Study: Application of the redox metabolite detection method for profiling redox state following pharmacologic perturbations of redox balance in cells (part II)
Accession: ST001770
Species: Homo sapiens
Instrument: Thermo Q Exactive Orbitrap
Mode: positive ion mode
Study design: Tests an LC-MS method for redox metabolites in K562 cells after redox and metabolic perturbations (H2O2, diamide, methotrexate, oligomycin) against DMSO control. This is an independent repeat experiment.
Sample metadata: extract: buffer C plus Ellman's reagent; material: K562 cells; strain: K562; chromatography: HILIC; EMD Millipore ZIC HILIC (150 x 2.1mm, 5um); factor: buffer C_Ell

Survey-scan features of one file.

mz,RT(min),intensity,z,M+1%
198.127,4.21,1.4e5,-,-
336.023,4.25,9.3e5,-,-
414.058,4.25,4.8e5,-,-
215.102,4.25,3.2e5,-,-
813.974,4.25,2.3e5,-,-
143.081,4.25,1.8e5,-,-
412.860,4.25,1.7e5,-,-
75.100,4.28,4.6e5,-,-
512.140,4.28,2.8e5,-,-
186.076,4.28,2.7e5,-,-
397.981,4.28,1.6e5,-,-
119.085,4.28,1.2e5,-,-
718.574,4.32,1.6e5,-,-
240.142,4.32,1.3e5,-,-
415.037,4.35,5.5e5,-,-
818.926,4.35,1.6e5,-,-
136.021,4.35,1.5e5,-,-
88.076,4.39,2.2e5,-,-
414.050,4.46,9.3e5,-,-
220.205,4.46,2.1e5,-,-
119.085,4.46,1.6e5,-,-
103.751,4.46,1.5e5,-,-
166.072,4.50,2.1e5,-,-
72.044,4.50,1.4e5,-,-
413.910,4.53,4.3e5,-,-
115.063,4.53,4.0e5,-,-
412.859,4.53,2.5e5,-,-
351.010,4.53,2.4e5,-,-
350.986,4.57,3.3e5,-,-
415.160,4.57,3.0e5,-,-
413.780,4.60,1.0e6,-,-
103.500,4.60,8.3e5,-,-
89.997,4.60,4.0e5,-,-
396.979,4.64,9.4e5,-,-
98.023,4.64,3.5e5,-,-
89.995,4.64,3.3e5,-,-
221.115,4.67,1.0e6,-,-
90.055,4.67,8.6e5,-,-
414.224,4.67,7.2e5,-,-
90.108,4.67,1.5e5,-,-
227.084,4.71,8.3e5,-,-
215.139,4.71,7.0e5,-,-
91.054,4.71,4.2e5,-,-
138.066,4.71,4.1e5,-,-
394.015,4.71,3.8e5,-,-
128.053,4.71,3.1e5,-,-
229.154,4.74,1.0e6,-,-
426.204,4.74,5.4e5,-,-
180.076,4.74,5.3e5,-,-
351.010,4.74,3.2e5,-,-
242.099,4.74,2.3e5,-,-
88.278,4.74,1.9e5,-,-
307.111,4.74,1.9e5,-,-
337.030,4.78,9.8e5,-,-
167.083,4.78,8.8e5,-,-
289.054,4.78,7.8e5,-,-
107.049,4.78,7.0e5,-,-
121.078,4.78,6.0e5,-,-
128.101,4.78,5.5e5,-,-
114.037,4.78,4.7e5,-,-
319.019,4.78,3.9e5,-,-
77.038,4.78,3.7e5,-,-
111.081,4.78,3.4e5,-,-
102.128,4.78,2.8e5,-,-
594.029,4.78,2.3e5,-,-
308.117,4.78,1.3e5,-,-
125.097,4.78,1.2e5,-,-
175.110,4.81,9.8e5,-,-
787.602,4.81,5.8e5,-,-
166.029,4.81,4.2e5,-,-
120.087,4.81,3.4e5,-,-
130.061,4.81,3.3e5,-,-
190.086,4.81,3.0e5,-,-
120.088,4.81,2.8e5,-,-
148.075,4.81,2.4e5,-,-
818.929,4.81,2.2e5,-,-
140.079,4.81,1.9e5,-,-
166.062,4.81,1.8e5,-,-
447.973,4.81,1.6e5,-,-
84.507,4.81,1.0e5,-,-
88.076,4.85,4.8e5,-,-
703.573,4.85,3.8e5,1,40
744.588,4.85,2.4e5,-,-
170.081,4.85,1.9e5,-,-
120.116,4.85,1.8e5,-,-
166.072,4.85,1.7e5,-,-
790.621,4.85,1.7e5,-,-
84.509,4.85,1.1e5,-,-
747.572,4.85,7.8e4,-,-
86.060,4.88,7.2e5,-,-
762.590,4.88,5.8e5,-,-
414.034,4.88,4.6e5,-,-
734.567,4.88,3.5e5,-,-
747.607,4.88,3.0e5,-,-
255.097,4.88,2.2e5,-,-
718.572,4.88,1.9e5,-,-
129.102,4.88,1.5e5,-,-
772.618,4.88,1.4e5,-,-
168.032,4.88,1.3e5,-,-
707.539,4.88,1.3e5,-,-
400.243,4.88,1.2e5,-,-
235.169,4.88,8.6e4,-,-
276.143,4.92,6.6e5,1,19
126.022,4.92,1.9e5,-,-
475.952,4.92,9.7e4,-,-
874.897,4.92,9.6e4,-,-
436.341,4.92,9.1e4,-,-
217.118,4.92,8.0e4,-,-
84.619,4.92,6.1e4,-,-
200.091,4.96,3.8e5,-,-
367.005,4.96,2.0e5,-,-
313.175,4.96,1.8e5,-,-
720.588,4.96,1.8e5,-,-
339.344,4.96,1.5e5,-,-
182.048,4.96,1.3e5,-,-
159.117,4.96,1.1e5,-,-
156.065,4.96,1.1e5,-,-
302.123,4.96,1.1e5,-,-
241.107,4.96,7.4e4,-,-
247.092,4.96,6.6e4,-,-
200.176,4.99,2.8e5,-,-
345.086,4.99,2.8e5,-,-
395.126,4.99,2.6e5,-,-
491.982,4.99,2.6e5,-,-
90.546,4.99,2.0e5,-,-
440.267,4.99,1.7e5,-,-
735.571,4.99,1.3e5,-,-
184.073,4.99,1.2e5,-,-
161.038,4.99,1.1e5,-,-
383.217,4.99,9.5e4,-,-
719.576,4.99,8.6e4,-,-
365.206,4.99,7.3e4,-,-
144.065,5.03,4.9e5,-,-
440.184,5.03,2.2e5,-,-
139.098,5.03,2.0e5,-,-
218.102,5.03,1.8e5,-,-
381.111,5.03,1.6e5,-,-
418.931,5.03,1.5e5,-,-
450.932,5.03,1.3e5,-,-
263.160,5.03,1.0e5,-,-
90.659,5.03,6.9e4,-,-
120.056,5.03,6.2e4,-,-
206.066,5.03,4.9e4,-,-
435.938,5.06,4.5e5,-,-
201.087,5.06,3.9e5,-,-
148.060,5.06,2.7e5,-,-
139.123,5.06,2.2e5,-,-
240.142,5.06,1.7e5,-,-
382.033,5.06,1.6e5,-,-
391.283,5.06,1.4e5,-,-
474.009,5.06,1.1e5,-,-
132.065,5.06,9.6e4,-,-
459.974,5.06,8.5e4,-,-
817.932,5.10,6.0e5,-,-
436.931,5.10,4.3e5,1,20
90.548,5.10,2.5e5,-,-
143.154,5.10,1.5e5,-,-
448.363,5.10,1.5e5,-,-
418.937,5.10,1.3e5,-,-
421.334,5.10,1.3e5,-,-
426.169,5.10,1.1e5,-,-
192.050,5.10,1.1e5,-,-
312.228,5.10,9.4e4,-,-
168.065,5.10,6.5e4,-,-
193.133,5.10,6.3e4,-,-
496.938,5.13,1.1e5,-,-
399.249,5.13,1.1e5,-,-
74.098,5.13,1.1e5,-,-
610.182,5.13,1.0e5,1,52
198.127,5.13,9.5e4,-,-
144.138,5.13,6.6e4,-,-
111.092,5.13,5.8e4,-,-
178.086,5.17,4.7e5,-,-
172.097,5.17,1.7e5,-,-
444.031,5.17,1.6e5,-,-
340.267,5.17,1.2e5,-,-
358.233,5.17,1.1e5,-,-
217.154,5.17,8.8e4,-,-
203.183,5.17,8.8e4,-,-
160.060,5.17,7.7e4,-,-
127.123,5.17,7.5e4,-,-
477.151,5.17,7.2e4,-,-
220.132,5.17,6.4e4,-,-
167.106,5.17,5.9e4,-,-
155.107,5.17,5.8e4,-,-
272.160,5.17,5.7e4,-,-
262.164,5.20,6.1e5,1,16
427.073,5.20,4.0e5,-,-
188.091,5.20,1.8e5,-,-
330.059,5.20,1.3e5,-,-
151.096,5.20,1.3e5,-,-
137.046,5.20,1.3e5,-,-
89.071,5.20,1.1e5,-,-
212.091,5.20,1.1e5,-,-
272.112,5.20,1.0e5,-,-
164.044,5.20,8.7e4,-,-
328.011,5.20,8.7e4,-,-
147.092,5.20,7.9e4,-,-
358.295,5.20,5.5e4,-,-
301.048,5.24,8.4e5,1,13
